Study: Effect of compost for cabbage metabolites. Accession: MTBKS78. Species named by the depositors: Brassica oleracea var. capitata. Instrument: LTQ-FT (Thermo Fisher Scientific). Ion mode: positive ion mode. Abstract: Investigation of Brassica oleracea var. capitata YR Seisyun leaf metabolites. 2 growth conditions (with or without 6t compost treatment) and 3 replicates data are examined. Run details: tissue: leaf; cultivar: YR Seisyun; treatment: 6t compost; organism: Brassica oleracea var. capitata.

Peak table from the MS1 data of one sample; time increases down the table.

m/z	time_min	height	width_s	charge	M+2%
304.641	39.74	2.1e4	272	-	-
343.266	39.74	1.3e4	49	-	-
655.397	39.74	1.2e4	39	-	-
224.185	39.74	1.1e4	25	-	-
610.211	39.74	8.9e3	35	-	-
1139.574	39.77	1.0e4	23	-	-
647.392	39.77	8.9e3	29	-	-
341.250	39.81	1.2e4	61	-	-
380.014	39.81	7.2e3	15	-	-
235.185	39.84	8.5e3	42	-	-
338.341	39.87	3.3e4	19	-	-
607.265	39.87	2.8e4	95	1	-
612.288	39.87	1.0e4	13	-	-
188.017	39.91	2.2e4	21	-	-
1102.623	39.91	9.4e3	53	-	-
224.186	39.91	8.7e3	13	-	-
188.019	39.94	2.2e4	19	-	-
117.589	39.94	1.3e4	52	-	-
811.902	39.94	1.1e4	50	-	-
1118.797	39.94	7.2e3	17	-	-
609.291	39.98	4.8e4	42	-	-
382.029	39.98	2.5e4	33	-	-
834.521	39.98	1.4e4	27	-	-
1146.752	39.98	1.3e4	87	-	-
559.364	39.98	7.8e3	17	-	-
309.997	40.01	2.3e4	17	-	-
308.000	40.01	2.0e4	25	-	-
628.194	40.01	1.1e4	35	-	-
380.037	40.05	2.2e4	54	-	-
315.093	40.05	1.6e4	21	-	-
811.440	40.05	9.0e3	54	-	-
381.035	40.08	3.3e4	8	-	-
188.016	40.08	2.7e4	18	-	-
811.401	40.08	1.9e4	21	-	-
376.287	40.08	9.4e3	35	-	-
609.236	40.08	7.7e3	39	-	-
188.018	40.12	2.0e4	36	-	-
338.341	40.15	4.5e4	18	-	-
551.853	40.15	2.4e4	52	-	-
810.956	40.15	9.7e3	114	-	-
664.463	40.15	8.2e3	35	-	-
309.997	40.18	1.7e4	36	-	-
189.018	40.18	1.5e4	77	-	-
223.496	40.18	7.5e3	16	-	-
266.232	40.22	3.6e4	28	-	-
758.570	40.22	1.3e4	100	-	-
541.614	40.22	1.1e4	20	-	-
727.329	40.22	9.3e3	33	-	-
235.166	40.22	8.5e3	37	-	-
726.377	40.22	8.1e3	47	-	-
726.391	40.22	7.0e3	12	-	-
715.454	40.25	1.1e4	25	-	-
610.211	40.25	9.1e3	28	-	-
559.363	40.25	7.9e3	16	-	-
308.000	40.29	2.5e4	30	-	-
810.436	40.29	1.6e4	72	-	-
249.206	40.29	1.5e4	16	-	-
117.591	40.29	7.7e3	31	-	-
378.018	40.32	1.1e4	16	-	-
609.238	40.32	9.8e3	10	-	-
833.499	40.32	7.5e3	16	-	-
253.086	40.35	3.0e4	38	-	-
470.357	40.35	2.7e4	92	-	-
819.415	40.35	9.4e3	45	-	-
850.544	40.35	9.0e3	30	-	-
339.345	40.39	1.5e4	39	-	-
721.444	40.39	9.4e3	22	-	-
579.365	40.39	8.7e3	12	-	-
433.239	40.42	2.7e4	12	-	-
449.266	40.42	1.7e4	28	-	-
189.018	40.42	1.4e4	24	-	-
1101.765	40.42	1.2e4	40	-	-
304.646	40.42	1.1e4	26	-	-
379.043	40.42	1.1e4	38	-	-
575.502	40.42	8.4e3	37	-	-
223.502	40.42	8.1e3	22	-	-
117.590	40.46	8.8e3	24	-	-
811.878	40.46	7.1e3	52	-	-
304.628	40.46	7.1e3	17	-	-
446.253	40.49	4.8e4	15	1	-
1017.516	40.49	1.8e4	9	2	-
1118.764	40.49	1.3e4	46	-	-
696.468	40.49	1.2e4	88	-	-
532.282	40.49	1.2e4	9	-	-
595.471	40.49	1.2e4	46	-	-
216.119	40.49	1.1e4	7	-	-
532.303	40.49	9.2e3	7	-	-
649.385	40.52	4.7e4	11	1	-
794.235	40.52	3.5e4	15	-	-
299.149	40.52	2.2e4	13	-	-
792.198	40.52	1.6e4	13	-	-
216.116	40.52	1.1e4	7	-	-
541.273	40.52	7.5e3	20	-	-
867.371	40.55	3.1e4	9	1	-
460.269	40.55	1.9e4	9	-	-
790.202	40.55	1.8e4	13	-	-
432.249	40.55	1.5e4	13	-	-
188.019	40.58	2.4e4	53	-	-
532.348	40.58	1.9e4	10	-	-
249.206	40.58	1.5e4	14	-	-
